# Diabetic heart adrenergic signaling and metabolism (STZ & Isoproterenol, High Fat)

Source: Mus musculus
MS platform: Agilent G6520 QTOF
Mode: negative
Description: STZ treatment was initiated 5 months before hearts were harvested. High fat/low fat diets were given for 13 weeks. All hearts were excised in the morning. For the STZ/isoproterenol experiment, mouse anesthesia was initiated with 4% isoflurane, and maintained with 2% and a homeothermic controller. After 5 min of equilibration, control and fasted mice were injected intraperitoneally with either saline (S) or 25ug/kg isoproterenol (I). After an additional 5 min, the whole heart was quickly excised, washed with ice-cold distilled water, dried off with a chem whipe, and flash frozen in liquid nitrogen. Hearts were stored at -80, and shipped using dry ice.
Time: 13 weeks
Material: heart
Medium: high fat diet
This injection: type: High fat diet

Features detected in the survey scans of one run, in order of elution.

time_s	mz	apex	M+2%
14	698.505	8.3e2	-
15	672.517	9.7e2	-
23	813.505	1.3e3	-
28	794.529	1.2e3	-
29	817.584	8.4e2	-
32	275.092	8.5e2	-
35	465.108	1.2e3	-
35	591.533	9.4e2	-
36	678.567	8.8e2	-
40	776.524	9.8e2	-
43	630.511	1.9e3	-
44	442.111	1.1e3	-
47	232.911	8.8e2	-
48	289.042	1.1e3	-
50	465.108	9.0e2	-
51	232.988	9.2e2	-
54	422.209	8.4e2	-
58	818.590	8.5e2	-
59	465.100	9.8e2	-
60	794.527	1.1e3	-
61	285.084	1.1e3	-
69	637.180	1.3e3	-
70	636.184	9.8e2	-
71	519.083	1.1e3	-
71	820.583	8.4e2	-
72	233.032	8.9e2	-
72	836.508	8.5e2	-
72	818.578	8.4e2	-
73	194.895	8.4e2	-
75	717.495	9.1e2	-
76	676.456	1.0e3	-
77	658.538	8.9e2	-
77	227.187	8.5e2	-
78	285.082	1.2e3	-
78	652.508	1.0e3	-
79	675.448	2.2e3	-
79	672.453	9.0e2	-
85	826.465	1.0e3	-
85	1159.948	9.5e2	-
85	820.574	8.5e2	-
87	700.490	9.2e2	-
88	650.544	1.4e3	-
88	285.086	1.0e3	-
89	832.470	1.3e3	-
89	391.270	1.2e3	-
89	703.465	8.9e2	-
89	233.029	8.6e2	-
90	677.460	1.3e3	-
90	685.570	9.8e2	-
90	653.514	9.0e2	-
91	769.517	1.5e3	-
92	683.555	1.5e3	-
93	716.493	1.8e3	-
94	590.525	3.0e3	-
94	824.468	1.9e3	-
94	652.517	1.1e3	-
94	803.541	1.1e3	-
94	465.110	9.7e2	-
94	309.204	9.3e2	-
95	701.469	1.9e3	-
95	800.524	9.4e2	-
96	846.580	1.0e3	-
96	850.482	9.6e2	35
96	750.514	9.3e2	-
97	445.165	1.9e3	-
98	233.033	1.2e3	-
98	361.165	9.8e2	-
99	232.986	1.2e3	-
99	603.932	9.3e2	-
100	274.037	3.0e3	-
100	388.113	2.1e3	-
100	339.017	1.5e3	-
100	402.125	8.8e2	-
100	502.241	8.7e2	-
100	422.105	8.4e2	-
101	345.074	3.4e3	47
101	325.007	3.2e3	50
101	188.927	2.3e3	-
101	433.269	1.2e3	-
101	208.922	1.2e3	-
101	316.049	9.5e2	-
101	390.108	9.5e2	-
101	515.255	9.4e2	-
101	160.831	8.6e2	-
102	247.028	4.0e3	42
102	345.071	3.9e3	-
102	286.893	1.5e3	-
102	136.926	1.1e3	-
102	329.078	1.0e3	-
102	138.931	9.9e2	-
102	317.080	9.1e2	-
102	177.027	9.0e2	-
102	291.086	8.4e2	-
103	180.916	1.1e3	-
103	275.090	9.3e2	-
103	210.919	8.8e2	-
103	486.229	8.5e2	-
103	246.885	8.4e2	-
104	122.959	4.3e3	-
104	232.911	3.5e3	-
104	276.035	1.2e3	-
104	470.231	1.0e3	-
104	92.921	9.6e2	-
106	116.959	1.6e3	-
106	199.791	1.2e3	-
107	141.007	2.9e3	-
107	197.795	2.0e3	-
107	965.964	1.9e3	-
107	195.798	1.5e3	-
107	116.956	1.4e3	-
108	621.280	1.2e3	106
108	263.098	1.1e3	-
108	136.882	9.3e2	-
109	461.169	1.7e3	-
109	545.262	1.5e3	-
109	524.269	1.1e3	-
109	595.305	1.1e3	-
109	381.081	8.4e2	-
110	593.312	3.2e3	-
110	314.085	2.6e3	-
110	277.044	2.2e3	-
110	469.214	1.8e3	-
110	417.053	1.6e3	-
110	591.297	1.6e3	-
110	465.199	1.3e3	-
110	168.056	1.2e3	-
110	594.307	1.1e3	-
110	680.286	8.7e2	-
111	547.273	4.4e3	-
111	573.288	2.4e3	-
111	517.205	2.1e3	-
111	479.199	1.4e3	-
111	681.295	1.4e3	-
111	568.313	1.3e3	-
111	525.264	1.2e3	-
111	595.311	1.2e3	-
111	679.279	8.7e2	-
112	523.265	3.3e3	-
112	431.200	2.7e3	-
112	601.306	2.2e3	-
112	497.222	1.2e3	-
113	459.233	3.9e3	-
113	519.243	3.5e3	-
113	629.504	3.4e3	-
113	537.256	2.0e3	-
113	491.212	1.8e3	-
113	565.281	1.5e3	-
113	465.289	1.5e3	-
113	472.301	1.2e3	-
113	471.220	1.1e3	-
113	590.272	9.7e2	-
113	636.231	9.0e2	-
114	599.297	4.6e3	-
114	481.284	3.3e3	-
114	507.225	2.6e3	-
114	493.206	2.4e3	-
114	500.335	2.3e3	-
114	495.221	2.2e3	-
114	508.235	2.0e3	-
114	455.199	1.8e3	-
114	515.216	1.6e3	-
114	468.223	1.5e3	-
114	535.241	1.3e3	-
114	594.317	1.3e3	-
114	608.327	1.1e3	-
114	488.253	1.1e3	-
114	180.008	9.5e2	-
114	572.278	8.5e2	-
115	550.290	3.9e3	-
115	553.297	3.9e3	-
115	483.235	3.6e3	-
115	482.220	2.5e3	-
115	675.448	1.5e3	-
115	976.526	1.2e3	-
115	632.325	1.2e3	-
115	612.277	9.8e2	-
115	407.219	9.1e2	-
115	892.570	8.5e2	-
116	494.298	3.3e3	-
116	506.300	3.0e3	-
116	390.252	2.9e3	-
116	508.314	2.7e3	-
116	241.168	2.7e3	-
116	518.293	2.5e3	-
116	464.274	1.9e3	-
116	476.289	1.9e3	-
116	217.106	1.7e3	-
116	468.229	1.4e3	-
116	603.935	1.2e3	-
116	479.189	1.2e3	-
116	448.259	1.2e3	-
116	621.292	1.2e3	-
116	503.257	1.2e3	-
116	492.230	1.1e3	-
116	538.294	1.1e3	-
116	479.279	1.0e3	-
116	536.244	9.9e2	-
117	542.336	4.4e3	-
117	528.285	4.4e3	-
117	585.327	4.3e3	-
117	566.300	3.5e3	-
117	242.164	3.2e3	-
117	513.208	3.1e3	-
117	324.274	2.0e3	-
117	418.288	2.0e3	-
117	498.317	1.7e3	-
117	545.273	1.2e3	-
117	522.328	1.2e3	-
117	357.915	1.1e3	-
117	660.248	1.0e3	-
117	641.362	9.3e2	-
117	486.270	9.1e2	-
117	544.300	9.0e2	-
117	510.245	8.9e2	-
117	116.900	8.8e2	-
117	569.303	8.6e2	-
117	386.297	8.4e2	-
118	295.215	4.9e3	-
118	727.965	4.6e3	-
118	251.188	3.4e3	-
118	225.172	3.3e3	-
118	574.291	3.0e3	-
118	326.290	2.6e3	-
118	581.935	2.5e3	-
118	485.276	2.5e3	-
118	202.096	1.7e3	-
118	487.287	1.5e3	-
118	509.322	1.5e3	-
118	474.277	1.4e3	-
118	449.165	1.4e3	-
118	254.205	1.3e3	-
118	596.287	1.2e3	-
118	425.192	1.2e3	-
118	271.214	1.1e3	-
118	520.290	1.1e3	-
118	570.315	1.0e3	-
118	215.151	9.4e2	-
118	672.549	9.1e2	-
119	463.277	3.4e3	-
119	328.221	2.5e3	-
119	152.985	2.2e3	-
119	484.245	1.7e3	-
119	308.264	1.5e3	-
119	260.058	9.7e2	-
119	496.245	9.5e2	-
120	277.198	3.4e3	-
120	540.323	3.3e3	-
120	239.224	2.9e3	-
120	146.072	2.5e3	-
120	319.118	2.2e3	-
120	394.250	1.9e3	-
120	467.187	1.8e3	-
120	460.242	1.7e3	-
120	168.055	1.7e3	-
120	345.261	1.3e3	-
120	614.268	1.1e3	-
120	442.269	1.1e3	-
120	145.039	1.0e3	-
120	187.118	9.6e2	-
120	662.269	9.6e2	-
120	501.295	9.4e2	-
120	588.267	9.1e2	-
120	717.512	9.1e2	-
121	513.308	3.1e3	-
121	108.988	3.1e3	-
121	157.112	2.8e3	-
121	239.150	2.2e3	-
121	511.274	2.0e3	-
121	509.239	1.6e3	-
121	306.236	1.5e3	-
121	455.295	1.2e3	-
121	187.075	1.1e3	-
121	118.895	1.0e3	-
121	599.503	9.3e2	-
121	536.250	9.2e2	-
122	307.248	4.7e3	-
122	144.036	2.4e3	-
122	265.095	2.3e3	-
122	545.261	1.0e3	-
122	366.232	9.6e2	-
122	85.023	9.1e2	-
122	115.033	8.9e2	-
122	384.236	8.7e2	-
123	311.219	2.5e3	-
123	298.251	2.4e3	-
123	241.173	2.3e3	-
123	257.225	1.8e3	-
123	419.262	1.6e3	-
123	341.195	1.5e3	-
123	498.322	1.4e3	-
123	522.259	1.3e3	-
123	423.130	1.2e3	-
123	744.516	1.2e3	-
123	631.476	1.1e3	-
123	693.946	9.9e2	-
123	312.279	9.7e2	-
123	366.316	9.0e2	-
123	587.321	8.5e2	-
124	227.188	4.9e3	-
124	123.003	2.4e3	-
124	322.258	2.0e3	-
124	330.240	1.9e3	-
124	495.230	1.9e3	-
124	207.059	1.8e3	-
124	213.116	1.5e3	-
124	134.041	1.4e3	-
124	265.238	1.2e3	-
124	590.280	9.6e2	-
125	279.107	2.4e3	-
125	287.147	2.1e3	-
125	553.179	1.1e3	-
125	662.253	1.1e3	-
125	849.572	8.9e2	-
126	599.208	3.0e3	32
126	479.171	1.6e3	-
126	112.043	1.3e3	-
126	373.043	9.1e2	-
126	636.229	8.7e2	-
127	620.570	4.4e3	-
127	644.568	3.1e3	-
127	707.598	2.3e3	-
127	310.263	2.2e3	-
127	330.243	1.7e3	-
127	793.275	1.1e3	-
127	616.518	9.4e2	-
128	163.051	4.9e3	-
128	311.277	4.4e3	-
128	706.604	4.0e3	-
128	650.548	3.7e3	-
128	725.506	3.5e3	-
128	148.999	3.2e3	-
128	285.085	3.0e3	-
128	648.599	2.8e3	-
128	371.049	2.6e3	-
128	343.302	2.4e3	-
128	634.587	2.1e3	-
128	473.361	2.0e3	-
128	708.609	1.9e3	-
128	91.015	1.8e3	-
128	699.493	1.5e3	-
128	359.100	1.5e3	-
128	660.236	1.4e3	-
128	694.602	1.4e3	-
128	372.050	1.1e3	-
128	579.530	1.0e3	-
128	125.028	8.9e2	-
129	263.102	1.8e3	-
130	846.583	3.6e3	-
130	848.569	3.5e3	-
130	222.085	3.5e3	-
130	832.472	3.4e3	-
130	260.058	3.4e3	-
130	896.562	3.2e3	57
130	744.527	2.5e3	-
130	750.517	2.4e3	-
130	439.236	2.4e3	-
130	778.541	2.4e3	-
130	807.582	2.1e3	-
130	793.135	2.1e3	74
130	509.334	2.0e3	-
130	844.546	1.8e3	-
130	801.536	1.6e3	-
130	882.509	9.4e2	-
130	524.269	9.4e2	-
131	850.587	3.8e3	-
131	419.273	2.8e3	-
131	675.463	2.7e3	-
131	872.562	2.6e3	-
131	652.500	2.6e3	-
131	449.155	2.3e3	-
131	819.587	2.1e3	-
131	772.553	2.1e3	-
131	605.448	1.7e3	-
131	795.549	1.7e3	-
131	417.267	1.5e3	-
131	441.250	1.4e3	-
131	870.541	1.3e3	-
131	599.502	1.3e3	-
131	937.970	1.1e3	-
131	756.526	1.1e3	-
131	269.042	1.1e3	-
131	451.154	1.0e3	-
131	511.333	9.1e2	-
132	603.455	4.6e3	-
132	421.283	3.2e3	-
132	601.437	2.6e3	-
132	263.030	2.1e3	-
132	605.461	1.6e3	-
132	199.026	1.6e3	-
132	447.311	1.4e3	-
132	941.171	1.1e3	97
132	600.499	1.0e3	-
132	828.547	9.3e2	-
133	707.509	4.1e3	-
133	587.298	3.9e3	-
133	602.497	3.0e3	-
133	589.296	2.3e3	-
133	818.586	1.9e3	-
133	587.378	1.8e3	-
133	835.606	1.7e3	-
